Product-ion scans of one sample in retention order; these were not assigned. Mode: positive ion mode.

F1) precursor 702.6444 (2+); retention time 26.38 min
Ion m/z	norm. int. [%]
385.329	100
384.326	82
402.356	49
105.070	38
401.352	35
131.085	24
117.070	21
355.299	15
356.302	14
666.600	14
358.309	13
145.101	10
106.073	7
122.096	7
118.073	6
368.304	5
187.148	5
132.089	5
173.133	5
201.163	4
81.070	4
367.298	4
215.179	3
159.117	3
146.104	3
375.336	3
95.085	3
272.202	3
143.086	2
120.081	2
181.102	2
109.101	2
229.195	2
202.166	2
216.181	2
188.151	2

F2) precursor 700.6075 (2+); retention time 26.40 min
Ion m/z	norm. int. [%]
105.070	100
384.324	64
385.329	62
386.343	58
401.358	36
131.085	28
382.309	21
383.313	20
399.336	18
117.069	18
402.356	18
143.016	17
145.101	16
55.018	15
106.073	14
418.353	14
122.096	14
570.665	10
664.586	9
377.460	9
110.698	8
301.889	8
251.031	8
121.084	7
400.336	7
185.046	7
358.315	7
77.978	7
73.337	6

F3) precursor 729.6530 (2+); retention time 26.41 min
Ion m/z	norm. int. [%]
384.326	100
412.357	69
105.070	58
401.352	47
131.085	34
386.341	30
429.383	29
117.070	27
385.330	19
355.300	14
145.101	13
383.330	12
402.355	11
403.368	9
693.624	8
122.096	7
395.328	7
201.164	7
91.998	5
173.133	5
187.149	5
367.301	5
157.101	4
159.116	4
387.345	4
285.220	4
758.865	4
95.085	4
215.178	4
659.519	3
109.101	3
603.272	3
356.394	3
172.203	3
346.506	3
83.085	3

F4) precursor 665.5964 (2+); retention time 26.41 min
Ion m/z	norm. int. [%]
383.399	100
381.384	99
100.112	98
647.644	75
364.357	25
366.373	24
117.138	22
83.085	5
384.324	4
105.070	2
57.070	2
629.630	2
109.101	2
55.054	2
135.117	1
446.812	1
111.117	1
95.085	1
230.787	1
395.552	1
265.254	1
130.274	1
134.004	1
218.248	1
87.441	1
86.015	1

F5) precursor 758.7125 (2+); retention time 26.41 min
Ion m/z	norm. int. [%]
74.096	100
414.372	54
384.325	51
105.070	30
401.352	29
386.340	17
131.085	12
431.399	11
58.065	10
117.070	9
355.299	9
367.298	6
665.601	5
695.653	4
246.393	4
90.858	3
77.440	3
86.952	3
94.987	3
94.319	3
71.179	3
91.992	3
53.819	3
65.216	3
61.877	3

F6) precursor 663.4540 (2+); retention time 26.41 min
Ion m/z	norm. int. [%]
495.265	100
381.383	62
439.203	54
551.327	39
100.112	35
383.139	22
645.626	19
364.356	13
607.390	9
117.138	8
476.487	5
327.078	5
57.070	5
439.145	4
562.640	4
321.799	3
337.153	3
215.310	3
118.281	3
366.432	3
136.579	3
115.258	3
247.651	3
155.843	3
79.617	3
103.230	3
58.671	3
52.079	2
61.969	2
50.705	2

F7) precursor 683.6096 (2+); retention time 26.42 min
Ion m/z	norm. int. [%]
384.325	100
382.387	84
647.636	80
383.390	63
100.112	60
381.384	37
401.352	34
105.070	33
131.085	23
365.359	20
101.115	17
355.300	14
117.070	13
366.363	10
117.138	10
145.101	9
364.359	8
367.299	6
122.096	6
83.085	5
143.085	5
386.345	4
201.164	3
173.133	3
95.085	3
665.595	3
645.628	3
159.117	3
118.141	2
243.213	2
97.101	2
157.101	2
102.119	2
353.285	2
668.581	2
55.054	2

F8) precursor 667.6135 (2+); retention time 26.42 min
Ion m/z	norm. int. [%]
386.341	100
105.070	81
100.112	47
384.325	43
649.648	35
382.386	30
383.393	28
384.401	24
385.404	18
101.116	15
131.086	14
117.070	13
381.384	12
117.138	12
367.376	9
122.096	9
355.297	7
145.102	6
401.350	6
365.359	6
81.070	6
366.365	6
368.381	5
364.358	4
83.086	3
258.416	3
95.086	3
443.296	3
57.070	3
104.138	3
122.642	3
55.054	3
97.101	2
71.530	2
92.904	2
84.322	2

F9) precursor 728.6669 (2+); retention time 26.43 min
Ion m/z	norm. int. [%]
384.325	100
401.353	40
105.070	31
386.341	27
131.086	16
355.298	12
117.070	12
665.592	10
384.277	7
403.371	6
145.101	6
647.639	6
382.389	5
144.191	5
215.013	5
697.016	4
134.190	4
505.103	4
110.981	4
291.955	4
189.411	4
62.535	4
84.770	4
89.504	4
79.987	3
69.341	3
65.064	3
110.990	3

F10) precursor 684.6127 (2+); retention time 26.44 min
Ion m/z	norm. int. [%]
385.329	100
384.326	73
105.070	56
648.636	45
383.389	41
382.386	37
100.112	29
117.070	29
131.085	28
386.342	25
401.352	23
402.357	23
356.301	17
384.392	16
101.115	14
381.383	13
355.298	12
365.360	11
132.089	10
145.101	9
122.097	9
106.073	8
366.363	8
95.085	7
117.139	7
118.073	7
358.311	6
118.050	6
143.086	5
387.344	5
666.607	5
120.081	4
157.101	4
187.148	4
146.105	4
83.086	4

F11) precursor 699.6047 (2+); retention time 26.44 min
Ion m/z	norm. int. [%]
384.325	100
105.070	86
401.352	36
399.336	32
382.309	27
131.085	18
400.358	18
122.096	17
117.070	16
417.348	16
355.299	14
400.318	13
145.101	12
663.581	11
91.992	9
120.081	7
105.001	7
681.592	7
365.283	6
143.086	6
273.009	6
367.299	6
95.085	5
353.284	5
484.323	5
187.147	5
215.547	5
69.070	5
426.726	5
57.070	5
157.102	5
389.251	4
192.619	4
355.959	4
112.651	4
139.254	4

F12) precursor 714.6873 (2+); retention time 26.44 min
Ion m/z	norm. int. [%]
386.341	100
105.070	60
415.376	27
414.372	24
384.326	18
403.368	16
385.330	13
131.085	8
122.096	7
401.354	5
106.073	5
402.356	4
58.065	4
432.402	4
117.070	4
387.346	3
412.356	3
355.298	3
358.311	2
296.019	2
173.131	2
262.644	2
644.770	2
233.312	2
67.803	2
247.086	2
83.085	2
409.129	2
77.179	2
95.086	2
64.425	2
56.337	2
109.693	2
62.213	2
65.518	1
66.302	1

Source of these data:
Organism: Homo sapiens
MS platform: Thermo Q Exactive Orbitrap
Method: reversed phase C30, positive mode
Time: 24 hours
Genotype: wild type
Strain: A549
Material: lung cancer cells
This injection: sample source: A549 cell line
Dataset: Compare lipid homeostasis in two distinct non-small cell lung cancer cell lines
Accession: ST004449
